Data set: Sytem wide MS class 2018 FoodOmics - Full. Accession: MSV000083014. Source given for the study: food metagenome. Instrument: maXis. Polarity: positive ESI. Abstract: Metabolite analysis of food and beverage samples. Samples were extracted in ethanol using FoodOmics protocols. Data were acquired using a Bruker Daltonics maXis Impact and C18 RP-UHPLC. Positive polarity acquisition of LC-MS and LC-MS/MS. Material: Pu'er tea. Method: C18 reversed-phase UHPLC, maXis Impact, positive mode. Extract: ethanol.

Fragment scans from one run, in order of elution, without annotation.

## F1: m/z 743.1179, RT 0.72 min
idx	Product m/z	Relative intensity
1	105.0721	53
2	122.0962	107
3	540.0153	35
4	622.0277	1000
5	623.0272	147
6	624.0387	65

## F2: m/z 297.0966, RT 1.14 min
idx	Product m/z	Relative intensity
1	111.0080	40
2	121.0285	62
3	123.0445	73
4	139.0399	407
5	151.0400	145
6	163.0391	1000
7	164.0403	70
8	177.0556	58
9	181.0484	58
10	191.0707	213
11	219.0628	99
12	237.0740	55

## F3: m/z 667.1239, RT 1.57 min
idx	Product m/z	Relative intensity
1	321.0638	43
2	345.0568	1000
3	346.0597	188
4	622.0290	191
5	623.0477	45

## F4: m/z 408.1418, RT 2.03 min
idx	Product m/z	Relative intensity
1	127.0333	38
2	138.0659	74
3	144.0369	135
4	149.0816	46
5	153.0413	139
6	166.0446	175
7	175.0492	189
8	187.0435	33
9	194.0817	106
10	195.0581	63
11	195.0879	215
12	196.0495	76
13	204.0628	188
14	210.0748	145
15	217.0698	377
16	223.0670	148
17	232.0719	1000
18	233.0356	33
19	235.0789	90
20	237.0268	40
21	241.0765	962
22	242.0806	36
23	251.0454	43
24	255.0412	56
25	269.0535	118
26	273.0508	88
27	287.0668	152
28	320.1067	450

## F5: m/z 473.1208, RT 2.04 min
idx	Product m/z	Relative intensity
1	84.9600	435
2	102.9697	117
3	120.9811	34
4	195.0867	205
5	214.0569	34
6	279.0383	185
7	287.0663	53
8	297.0505	732
9	298.0508	109
10	301.0692	36
11	315.0600	1000
12	316.0621	90
13	317.0619	62

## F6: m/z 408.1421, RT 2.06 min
idx	Product m/z	Relative intensity
1	135.0319	35
2	138.0640	45
3	144.0366	123
4	149.0822	48
5	153.0423	109
6	166.0455	230
7	175.0500	134
8	194.0795	127
9	195.0576	69
10	195.0869	162
11	196.0488	56
12	201.0714	43
13	204.0622	229
14	210.0773	114
15	214.0605	36
16	217.0695	465
17	218.0724	37
18	223.0673	132
19	232.0723	985
20	233.0741	37
21	235.0809	84
22	241.0770	1000
23	251.0438	42
24	255.0406	42
25	269.0557	105
26	273.0503	90
27	287.0654	139
28	320.1060	296

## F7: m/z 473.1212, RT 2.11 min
idx	Product m/z	Relative intensity
1	84.9605	448
2	102.9703	64
3	123.0441	42
4	139.0347	33
5	195.0887	147
6	279.0411	158
7	283.0626	39
8	287.0612	50
9	295.0379	62
10	297.0515	854
11	298.0539	79
12	305.0616	53
13	315.0610	1000
14	316.0639	93
15	320.0685	33
16	323.0743	78
17	324.0773	41

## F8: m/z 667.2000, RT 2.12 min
idx	Product m/z	Relative intensity
1	84.9604	89
2	195.0879	40
3	279.0403	155
4	297.0500	769
5	298.0523	101
6	315.0611	1000
7	316.0633	113
8	473.1212	59

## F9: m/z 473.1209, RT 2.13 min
idx	Product m/z	Relative intensity
1	84.9607	534
2	102.9710	107
3	120.9808	31
4	138.0655	37
5	139.0392	30
6	151.0383	32
7	195.0874	178
8	196.0933	31
9	233.0378	36
10	241.0727	42
11	279.0398	197
12	283.0606	53
13	287.0646	79
14	297.0505	698
15	298.0555	73
16	315.0611	1000
17	316.0605	126
18	323.0742	123

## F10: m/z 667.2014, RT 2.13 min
idx	Product m/z	Relative intensity
1	84.9604	81
2	195.0868	37
3	279.0394	191
4	297.0506	695
5	298.0531	97
6	315.0612	1000
7	316.0635	120
8	473.1222	45

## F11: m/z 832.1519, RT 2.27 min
idx	Product m/z	Relative intensity
1	211.1302	1000
2	212.1356	153
3	644.0126	146
4	645.0291	32

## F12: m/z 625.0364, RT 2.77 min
idx	Product m/z	Relative intensity
1	477.9886	46
2	540.0057	120
3	558.0171	45
4	622.0290	1000
5	623.0319	165

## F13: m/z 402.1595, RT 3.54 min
idx	Product m/z	Relative intensity
1	70.0656	37
2	112.0875	51
3	123.0445	189
4	135.0444	30
5	139.0387	35
6	147.0436	51
7	149.0600	55
8	151.0402	64
9	163.0395	107
10	175.0403	36
11	177.0547	1000
12	178.0566	130
13	189.0546	48
14	190.0855	48
15	191.0700	393
16	192.0744	53
17	205.0493	632
18	206.0542	89
19	208.0972	42
20	217.0525	47
21	233.0887	120
22	250.1152	689
23	251.1204	88
24	262.1069	32
25	297.0755	33
26	311.0934	53
27	402.1644	386

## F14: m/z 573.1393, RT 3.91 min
idx	Product m/z	Relative intensity
1	139.0390	39
2	257.0447	34
3	269.0442	587
4	270.0446	97
5	299.0499	35
6	421.0917	1000
7	422.0968	257
8	423.0980	31
9	573.1390	252

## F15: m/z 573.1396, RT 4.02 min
idx	Product m/z	Relative intensity
1	195.0873	49
2	269.0448	518
3	270.0497	133
4	421.0916	1000
5	422.0946	266
6	423.0903	72
7	573.1374	200

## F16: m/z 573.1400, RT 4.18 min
idx	Product m/z	Relative intensity
1	269.0441	484
2	270.0469	119
3	299.0513	39
4	421.0916	1000
5	422.0927	260
6	423.0976	56
7	573.1370	190

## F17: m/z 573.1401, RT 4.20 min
idx	Product m/z	Relative intensity
1	257.0439	32
2	269.0446	491
3	270.0490	99
4	299.0535	46
5	421.0920	1000
6	422.0946	206
7	423.0984	43
8	573.1384	196

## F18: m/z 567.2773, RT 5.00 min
idx	Product m/z	Relative intensity
1	184.0750	78
2	549.2695	60
3	565.2586	118
4	567.2780	1000

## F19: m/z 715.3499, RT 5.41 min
idx	Product m/z	Relative intensity
1	553.3079	61
2	713.3409	57
3	715.3521	1000

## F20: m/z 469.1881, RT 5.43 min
idx	Product m/z	Relative intensity
1	123.0435	162
2	133.1047	53
3	147.0430	110
4	151.0381	67
5	189.0532	54
6	215.0717	59
7	229.0885	141
8	229.1225	93
9	241.0929	71
10	243.1003	139
11	245.1178	62
12	255.1374	100
13	257.0801	55
14	257.1165	161
15	271.1322	1000
16	272.1366	192
17	273.1479	70
18	281.1170	55
19	283.1360	53
20	299.1269	565
21	300.1306	164
22	301.1356	92
23	311.1285	120
24	317.1390	250
25	329.1379	83
26	423.1795	110
27	433.1667	55
28	451.1747	170

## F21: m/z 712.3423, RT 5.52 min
idx	Product m/z	Relative intensity
1	284.1317	434
2	551.2795	603
3	552.2862	450
4	553.2954	1000

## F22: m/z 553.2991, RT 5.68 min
idx	Product m/z	Relative intensity
1	104.1074	96
2	184.0741	390
3	185.0761	30
4	256.0905	37
5	312.1219	29
6	331.1000	40
7	331.1848	43
8	391.2440	56
9	424.2069	44
10	464.2344	48
11	553.2982	1000

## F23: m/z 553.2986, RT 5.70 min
idx	Product m/z	Relative intensity
1	184.0735	119
2	203.0553	18
3	553.2981	1000

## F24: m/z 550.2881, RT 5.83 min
idx	Product m/z	Relative intensity
1	184.0726	1000
2	195.0882	400
3	389.2291	287
4	483.2288	221
5	547.3590	203

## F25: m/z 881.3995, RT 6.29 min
idx	Product m/z	Relative intensity
1	437.1926	883
2	438.1970	288
3	467.1954	1000
4	468.1977	319
5	469.1956	65
6	879.5137	112

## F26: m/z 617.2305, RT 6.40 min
idx	Product m/z	Relative intensity
1	125.9920	37
2	245.9362	38
3	250.9095	33
4	264.9681	74
5	269.9342	33
6	282.9779	220
7	289.9409	34
8	300.9900	261
9	317.1790	144
10	329.9594	46
11	331.9503	59
12	335.1871	100
13	351.9595	42
14	375.0261	61
15	391.2147	64
16	393.9693	147
17	395.9593	30
18	413.9766	71
19	415.9716	74
20	455.9874	91
21	457.9781	59
22	475.9983	101
23	477.9878	243
24	540.0059	612
25	557.2059	51
26	558.0180	225
27	599.2150	41
28	617.2313	1000

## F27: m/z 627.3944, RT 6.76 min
idx	Product m/z	Relative intensity
1	315.1630	319
2	316.1617	65
3	317.2087	121
4	318.2118	39
5	331.1375	33
6	333.1743	1000
7	334.1783	183
8	335.1621	33
9	351.1834	901
10	352.1877	148
11	369.1960	59
12	542.0047	34
13	624.0344	381
14	625.0377	66
15	625.3686	89

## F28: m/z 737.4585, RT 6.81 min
idx	Product m/z	Relative intensity
1	441.2082	111
2	483.2429	57
3	535.2722	66
4	735.4276	1000
5	737.4537	306

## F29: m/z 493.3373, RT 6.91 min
idx	Product m/z	Relative intensity
1	109.1004	31
2	124.9998	65
3	184.0731	1000
4	185.0775	53
5	239.2373	153
6	240.2406	35
7	257.2512	35
8	313.2742	255
9	314.2780	85
10	331.2857	39

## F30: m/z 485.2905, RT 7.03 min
idx	Product m/z	Relative intensity
1	98.9843	94
2	155.0102	126
3	173.0201	69
4	313.2741	1000
5	314.2771	244

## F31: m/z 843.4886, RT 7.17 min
idx	Product m/z	Relative intensity
1	104.1102	48
2	184.0743	143
3	485.2643	98
4	535.2891	63
5	544.3366	119
6	545.3423	53
7	549.2634	58
8	843.4894	1000

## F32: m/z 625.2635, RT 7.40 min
idx	Product m/z	Relative intensity
1	393.9698	31
2	455.9896	31
3	475.9930	39
4	477.9884	39
5	540.0059	124
6	558.0158	53
7	622.0287	1000
8	623.0319	236

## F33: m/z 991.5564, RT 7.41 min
idx	Product m/z	Relative intensity
1	336.2638	41
2	697.3436	57
3	989.5457	96
4	991.5632	1000

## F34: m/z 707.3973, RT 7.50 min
idx	Product m/z	Relative intensity
1	543.3532	46
2	705.4037	1000
3	707.4013	383

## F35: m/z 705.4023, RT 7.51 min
idx	Product m/z	Relative intensity
1	184.0755	20
2	361.1902	9
3	429.1739	41
4	519.2918	14
5	543.3524	76
6	544.3518	23
7	545.3544	9
8	705.4036	1000

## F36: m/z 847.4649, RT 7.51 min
idx	Product m/z	Relative intensity
1	184.0716	45
2	198.1508	19
3	313.2761	21
4	551.2880	23
5	591.2290	64
6	659.3655	25
7	828.3276	20
8	845.4984	315
9	847.4681	1000

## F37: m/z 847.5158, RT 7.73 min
idx	Product m/z	Relative intensity
1	184.0743	97
2	275.2025	67
3	276.2029	35
4	313.2745	99
5	519.2964	55
6	569.3066	30
7	587.4612	26
8	589.4817	32
9	605.4863	30
10	844.4888	30
11	845.5009	249
12	847.5179	1000

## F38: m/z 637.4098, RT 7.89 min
idx	Product m/z	Relative intensity
1	477.3379	124
2	506.1968	40
3	537.3594	68
4	577.3881	41
5	579.2184	33
6	637.4097	1000

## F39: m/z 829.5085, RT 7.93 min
idx	Product m/z	Relative intensity
1	184.0746	182
2	313.2710	55
3	535.2868	87
4	536.2939	40
5	645.4631	71
6	829.5073	1000

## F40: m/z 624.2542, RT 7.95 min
idx	Product m/z	Relative intensity
1	477.9876	42
2	540.0053	101
3	558.0163	36
4	622.0290	1000

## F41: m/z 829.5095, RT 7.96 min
idx	Product m/z	Relative intensity
1	184.0722	79
2	535.2850	132
3	536.2879	32
4	829.5072	1000

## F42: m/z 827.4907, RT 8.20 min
idx	Product m/z	Relative intensity
1	131.0856	77
2	184.0746	61
3	217.1593	71
4	239.2320	59
5	255.1730	49
6	273.1835	218
7	277.2235	48
8	313.2779	64
9	347.2184	108
10	519.2900	96
11	520.3007	73
12	549.2693	49
13	585.4554	57
14	827.4908	1000

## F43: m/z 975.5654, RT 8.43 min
idx	Product m/z	Relative intensity
1	353.2654	75
2	354.2718	21
3	644.0164	48
4	681.3450	52
5	697.3448	17
6	975.5645	1000

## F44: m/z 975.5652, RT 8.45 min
idx	Product m/z	Relative intensity
1	353.2664	10
2	644.0147	11
3	681.3405	33
4	682.3532	11
5	697.3434	30
6	698.3514	14
7	975.5645	1000

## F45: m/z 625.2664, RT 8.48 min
idx	Product m/z	Relative intensity
1	393.9707	31
2	455.9894	31
3	466.2349	46
4	475.9928	40
5	477.9883	59
6	493.2563	37
7	521.2557	55
8	538.2573	174
9	539.2587	60
10	540.0057	148
11	558.0184	62
12	565.2438	117
13	566.2495	81
14	622.0292	1000
15	623.0317	245
16	625.2666	343

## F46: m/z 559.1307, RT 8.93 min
idx	Product m/z	Relative intensity
1	559.1312	1000
2	559.2061	54
3	559.4193	92
4	559.5022	46

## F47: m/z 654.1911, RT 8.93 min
idx	Product m/z	Relative intensity
1	494.1525	152
2	496.1574	41
3	521.1342	43
4	522.1414	55
5	523.1348	36
6	537.1632	31
7	539.2440	129
8	540.2441	68
9	594.1681	1000
10	595.1730	417
11	596.1677	480
12	597.1694	85
13	654.1863	30

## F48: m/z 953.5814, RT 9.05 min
idx	Product m/z	Relative intensity
1	659.3583	61
2	813.5162	76
3	814.5146	52
4	953.5817	1000

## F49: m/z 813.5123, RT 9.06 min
idx	Product m/z	Relative intensity
1	184.0730	31
2	317.2061	8
3	335.2560	11
4	519.2950	100
5	520.2947	28
6	521.2954	7
7	535.2881	70
8	536.2903	23
9	537.2950	7
10	591.3088	5
11	813.5127	1000

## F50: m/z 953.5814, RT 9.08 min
idx	Product m/z	Relative intensity
1	659.3627	17
2	660.3682	10
3	697.3382	24
4	698.3439	11
5	813.5148	24
6	814.5139	11
7	953.5802	1000

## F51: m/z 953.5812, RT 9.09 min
idx	Product m/z	Relative intensity
1	333.2446	8
2	597.4114	12
3	659.3627	17
4	660.3574	8
5	697.3348	31
6	698.3341	11
7	791.5141	9
8	813.5135	28
9	814.5067	16
10	953.5813	1000
